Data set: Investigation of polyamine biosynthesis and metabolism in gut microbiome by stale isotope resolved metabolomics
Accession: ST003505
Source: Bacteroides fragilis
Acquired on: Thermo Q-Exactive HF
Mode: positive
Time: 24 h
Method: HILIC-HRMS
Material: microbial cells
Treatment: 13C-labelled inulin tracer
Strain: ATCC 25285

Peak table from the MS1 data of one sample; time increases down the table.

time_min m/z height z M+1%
4.75 166.2329 4.2e5 - -
4.76 114.1498 2.6e5 - -
4.77 114.1516 3.2e5 - -
4.77 113.9963 3.0e5 - -
4.78 60.0565 1.5e6 - -
4.78 165.9379 5.2e5 - -
4.78 113.9822 4.0e5 - -
4.78 371.1671 2.5e5 - -
4.79 114.0710 7.7e5 - -
4.79 166.0926 7.6e5 - -
4.79 114.0701 6.7e5 - -
4.79 330.1404 2.9e5 - -
4.79 114.0738 2.7e5 - -
4.80 263.8932 2.6e5 - -
4.80 228.1222 2.5e5 - -
4.82 115.0634 1.3e6 - -
4.82 304.8752 2.4e5 - -
4.84 330.1766 5.2e5 - -
4.85 298.1142 5.4e5 - -
4.85 261.0867 3.0e5 - -
4.86 166.0940 1.2e6 - -
4.86 166.7075 3.8e5 - -
4.87 103.0545 1.9e6 - -
4.87 173.1144 3.3e5 - -
4.88 166.0939 1.7e6 - -
4.88 166.0728 1.3e6 - -
4.88 107.0705 4.1e5 - -
4.88 279.1314 2.5e5 - -
4.88 424.1910 2.4e5 - -
4.90 166.0991 6.2e5 - -
4.90 165.9398 5.5e5 - -
4.90 268.1330 3.1e5 - -
4.90 537.1655 2.6e5 - -
4.90 137.1072 2.5e5 - -
4.91 166.2338 7.3e5 - -
4.91 304.8699 4.4e5 - -
4.91 383.1643 3.1e5 - -
4.92 165.9627 6.9e5 - -
4.92 165.9375 4.9e5 - -
4.93 297.1806 2.8e5 - -
4.94 60.0564 2.3e6 - -
4.94 166.2091 9.4e5 - -
4.94 165.9653 7.5e5 - -
4.94 91.0548 3.9e5 - -
4.95 103.0545 2.2e6 - -
4.95 131.0491 9.7e5 - -
4.95 118.0653 6.7e5 - -
4.95 501.4044 2.4e5 - -
4.96 382.1604 1.4e6 - -
4.96 485.2349 1.1e6 - -
4.97 331.1649 1.3e6 - -
4.98 60.0563 2.5e6 - -
4.98 239.1136 1.3e6 1 15
4.98 149.0597 9.4e5 - -
4.98 332.1694 7.9e5 1 18
4.98 423.1868 7.4e5 - -
4.98 165.4681 5.0e5 - -
4.98 544.7719 4.9e5 - -
4.98 166.7076 4.7e5 - -
4.98 91.0549 3.9e5 - -
4.99 351.1659 9.5e5 1 20
4.99 144.1019 4.4e5 - -
4.99 77.0395 2.9e5 - -
5.01 166.0779 1.6e6 - -
5.01 340.1500 5.3e5 1 21
5.01 184.1179 4.4e5 - -
5.01 113.0348 2.4e5 - -
5.03 166.0795 2.1e6 - -
5.03 186.0873 1.8e6 1 10
5.03 167.0832 1.1e6 - -
5.03 107.0494 6.3e5 - -
5.03 169.0606 5.9e5 - -
5.03 60.0451 5.0e5 - -
5.03 317.1816 3.8e5 - -
5.03 165.8476 3.0e5 - -
5.03 404.2173 2.6e5 - -
5.04 165.9633 7.9e5 - -
5.04 295.1286 7.6e5 - -
5.04 166.2068 7.4e5 - -
5.04 165.9379 5.7e5 - -
5.04 300.1664 3.2e5 - -
5.04 132.0150 3.0e5 - -
5.04 77.0395 2.6e5 - -
5.05 298.1856 3.8e5 - -
5.05 527.2648 2.3e5 - -
5.06 304.8679 2.4e5 - -
5.06 243.1212 2.3e5 - -
5.07 160.0967 4.2e5 - -
5.07 585.3348 2.8e5 - -
5.07 376.1599 2.4e5 - -
5.09 102.1281 2.7e6 - -
5.09 372.1874 1.8e6 1 17
5.09 257.1242 4.9e5 - -
5.12 121.0843 2.2e6 - -
5.12 526.2616 7.3e5 - -
5.12 327.1658 7.1e5 - -
5.12 126.0662 5.4e5 - -
5.12 245.1130 5.4e5 - -
5.13 184.0715 8.8e5 - -
5.13 132.0958 5.6e5 - -
